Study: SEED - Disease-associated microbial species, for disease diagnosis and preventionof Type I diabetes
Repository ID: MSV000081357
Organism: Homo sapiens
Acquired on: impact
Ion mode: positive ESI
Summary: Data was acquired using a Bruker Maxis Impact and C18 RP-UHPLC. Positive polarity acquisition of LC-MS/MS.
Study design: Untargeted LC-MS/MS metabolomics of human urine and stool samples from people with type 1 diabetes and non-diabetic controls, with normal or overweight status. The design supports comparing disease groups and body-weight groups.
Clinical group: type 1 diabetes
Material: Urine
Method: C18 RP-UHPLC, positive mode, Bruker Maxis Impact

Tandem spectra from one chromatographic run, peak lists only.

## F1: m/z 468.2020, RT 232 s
strong (>30%): 213.097 165.096
medium (5-30%): 293.182 214.101
weak (<5%): 294.186 291.166 279.169 261.157 203.076 181.070 153.074 142.126 141.023

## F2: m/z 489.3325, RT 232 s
strong (>30%): 249.118 127.115 109.104
medium (5-30%): 353.138 352.155 335.130 334.140 329.078 312.221 267.131 264.130 221.158 220.979 213.095 202.970 185.118 177.119 167.108 167.092 155.108 142.127 133.089 128.119 125.097 111.120 110.107 89.062 83.089
weak (<5%): 487.252 315.169 265.104 251.130 250.120 221.122 149.099 103.043

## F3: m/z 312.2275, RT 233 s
strong (>30%): 312.228 156.082 123.121 85.032
medium (5-30%): 253.151 245.111 156.016 154.066 151.117 144.106 124.124 108.048 92.052 81.073
weak (<5%): 310.212 254.156 251.136 230.087 218.030 173.063 167.111 157.084 157.054 155.074 149.101 133.105 121.104 107.089 93.073 86.035 67.058

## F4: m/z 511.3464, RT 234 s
strong (>30%): 165.096 133.090 89.063
medium (5-30%): 509.287 509.189 339.088 333.140 317.101 315.243 301.107 299.089 297.232 279.168 261.158 255.219 243.110 228.977 214.103 213.097 210.967 199.133 177.117 167.091 166.099 161.137 155.105 151.081 144.082 124.087 102.071 80.058 73.032
weak (<5%): 427.212 219.099 168.144 87.047

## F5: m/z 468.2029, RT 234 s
strong (>30%): 213.098 165.096
medium (5-30%): 292.201 214.100 181.070
weak (<5%): 293.200 289.173 279.168 261.157 237.193 203.077 153.075 142.128 141.022 127.116

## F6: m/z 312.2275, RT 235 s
strong (>30%): 312.228 123.121 85.032
medium (5-30%): 253.152 151.116 144.106 124.124 81.073
weak (<5%): 310.212 254.156 157.055 156.082 133.105 121.105 105.074 93.073 86.035 67.058

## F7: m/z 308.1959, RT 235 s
strong (>30%): 85.032
medium (5-30%): 251.136 165.097 157.055 147.085 144.107 123.121 121.105 105.073 81.073
weak (<5%): 308.196 253.152 249.120 149.101 131.090 123.048 107.089 93.073 86.035 79.058

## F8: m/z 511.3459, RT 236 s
strong (>30%): 165.096
medium (5-30%): 509.295 509.189 337.210 334.286 333.141 325.078 319.115 301.105 299.090 297.232 279.166 261.156 255.219 243.104 237.107 228.977 219.097 213.100 210.966 198.971 177.102 167.090 166.099 161.135 159.126 149.138 147.120 141.021 135.121 133.089 89.062
weak (<5%): 467.207 335.148 333.215 247.101

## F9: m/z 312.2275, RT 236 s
strong (>30%): 123.121 85.032
medium (5-30%): 312.228 310.212 253.152 157.055 151.116 144.107 81.073
weak (<5%): 251.136 149.101 131.090 129.082 124.124 121.105 105.073 93.073 86.035 79.057

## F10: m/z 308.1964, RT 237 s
strong (>30%): 85.032
medium (5-30%): 157.055 147.085 144.106 105.073 81.073 79.058
weak (<5%): 251.136 165.096 149.101 131.090 123.120 121.105 107.089 93.073 86.035

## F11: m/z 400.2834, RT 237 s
strong (>30%): 400.284 161.138 121.105
medium (5-30%): 297.075 197.160 179.150 162.141 144.107 135.121 133.106 119.090 105.073 97.068 95.089 93.073 85.032
weak (<5%): 301.150 221.159 205.168 198.162 185.137 180.151 167.091 159.126 145.107 145.055 133.086 129.083 122.108 120.093 113.099 109.104 91.058 85.068 81.073 79.058

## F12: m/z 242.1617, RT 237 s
strong (>30%): 167.091
medium (5-30%): 168.094 166.082 165.075 152.067
weak (<5%): 153.070

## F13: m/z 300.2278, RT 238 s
strong (>30%): 85.032
medium (5-30%): 300.228 241.152 144.107 139.117 111.121
weak (<5%): 171.071 167.091 121.105 86.035 69.073

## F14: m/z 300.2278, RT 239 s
strong (>30%): 85.032
medium (5-30%): 300.228 241.152 144.107 139.116 111.121
weak (<5%): 171.071 167.091 121.105 86.035 69.073

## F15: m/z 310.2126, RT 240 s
strong (>30%): 85.032
medium (5-30%): 310.213 251.136 157.055 149.101 144.106 123.121 121.105 105.074 95.089 93.073 81.073
weak (<5%): 253.153 151.116 131.090 107.090 86.035 79.058

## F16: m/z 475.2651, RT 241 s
strong (>30%): 475.265 253.152 85.032
medium (5-30%): 346.218 314.243 301.150 298.212 261.157 256.163 254.156 181.093 175.045 169.128 164.043 151.117 144.106 130.091 123.121 122.031 109.105
weak (<5%): 313.235 287.128 262.160 257.168 243.146 223.103 204.113 170.132 152.119 148.101 146.031 133.105 130.054 129.093 118.036 86.035

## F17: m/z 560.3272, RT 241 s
strong (>30%): 331.238 313.227 301.226 295.216 253.203
medium (5-30%): 389.244 384.289 349.251 347.237 332.242 319.238 314.231 302.230 296.220 284.219 283.216 277.204 271.215 267.219 255.218 254.209 253.167 251.188 227.186 213.134 211.154 205.165 185.102 159.122 159.034 147.121 145.106 141.023 131.038 113.027
weak (<5%): 265.203

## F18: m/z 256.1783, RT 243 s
strong (>30%): 167.091
medium (5-30%): 168.094 166.082 165.075 152.067
weak (<5%): 153.070

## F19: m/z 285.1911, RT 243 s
strong (>30%): 130.054 84.048
medium (5-30%): 156.143 147.082 139.116 129.070
weak (<5%): 194.163 145.107 131.058 121.105 105.073 102.058 101.075 95.090 93.073 83.063 69.074

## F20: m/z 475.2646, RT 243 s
strong (>30%): 475.265 253.152 85.032
medium (5-30%): 314.243 298.211 261.157 256.162 254.155 251.100 223.105 181.092 175.043 169.127 165.096 164.043 151.117 151.079 144.107 130.091 129.095 123.121 122.031 109.105
weak (<5%): 346.216 313.234 243.146 204.112 152.120 148.102 146.031 133.105 130.054 111.084 95.052 86.034 83.089

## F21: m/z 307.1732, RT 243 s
strong (>30%): 85.032
medium (5-30%): 251.137 149.101 144.107 131.090 121.105 107.090 107.052 93.074 79.057
weak (<5%): 307.173 169.064 157.056 137.101 105.074 105.049 95.053 91.058

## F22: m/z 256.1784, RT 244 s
strong (>30%): 167.091
medium (5-30%): 168.094 166.082 165.075 152.067

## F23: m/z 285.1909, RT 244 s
strong (>30%): 130.054 84.047
medium (5-30%): 147.081 139.116 129.071 105.073 101.075
weak (<5%): 285.193 194.161 191.114 156.144 145.105 140.120 133.106 131.092 131.056 121.103 115.054 102.059 97.070 95.088 93.074 83.063 81.074 69.073

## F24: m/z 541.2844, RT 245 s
strong (>30%): 347.234 329.223
medium (5-30%): 365.246 348.238 333.252 330.226 317.221 315.245 312.216 311.213 301.226 299.210 293.201 287.209 283.217 271.215 269.200 255.218 253.204 247.141 243.182 225.172 159.035 151.080 149.138 147.122 141.023
weak (<5%): 349.242 333.185 297.233 281.201 272.219 251.188 175.118 167.089 135.120

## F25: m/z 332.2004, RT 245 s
strong (>30%): 173.138 149.064
medium (5-30%): 330.239 255.166 237.158 219.146 209.160 201.134 201.062 191.150 183.124 177.133 159.121 157.106 150.068 149.137 147.122 145.106 144.106 135.121 135.086 133.106 131.090 123.120 121.104 121.068 119.089 109.106 107.088 105.037 95.088 93.073 91.057 85.032 81.074 79.058

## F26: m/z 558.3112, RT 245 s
strong (>30%): 347.234 329.223
medium (5-30%): 365.245 348.237 330.225 317.222 311.212 299.212 283.216 271.216 269.200 250.120 182.055 159.034 149.137 141.022
weak (<5%): 387.229 366.250 349.239 345.217 331.237 313.227 312.215 301.225 300.217 295.216 293.201 287.212 270.204 265.205 253.203 251.185 243.182 225.171 175.116 113.027

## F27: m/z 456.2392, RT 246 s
strong (>30%): 149.101
medium (5-30%): 246.166 245.162 150.104 137.101 127.079
weak (<5%): 263.174 245.128 201.133 201.062 141.023

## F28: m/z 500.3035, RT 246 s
strong (>30%): 271.215 253.203 149.101
medium (5-30%): 447.254 289.226 287.210 272.218 269.199 254.207 251.188 245.162 213.171 211.154 189.134 175.154 171.124 162.118 159.121 151.116 150.106 145.105 143.091 141.023 135.121 131.090 97.068
weak (<5%): 323.131 303.132 277.153 270.203 263.172 255.219 197.139 161.139 157.107 133.107

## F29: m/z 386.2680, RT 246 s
strong (>30%): 386.271 167.091 85.031
medium (5-30%): 368.273 327.192 311.210 309.182 281.184 210.147 207.143 189.134 179.150 171.121 161.137 147.122 144.106 137.137 135.122 123.085 105.073 95.089
weak (<5%): 369.275 312.214 282.189 211.151 197.138 183.124 168.093 165.096 145.105 133.106 121.108 119.090 107.093 93.074 81.074

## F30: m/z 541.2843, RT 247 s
strong (>30%): 347.234 329.223 311.211 271.215
medium (5-30%): 365.246 353.140 348.238 335.128 333.253 331.235 330.227 317.118 315.244 315.173 312.214 299.212 297.232 293.204 289.224 287.211 283.214 272.217 269.199 253.204 243.181 225.171 211.157 191.113 173.103 171.122 159.121 159.035 151.081 149.137 147.121 141.023
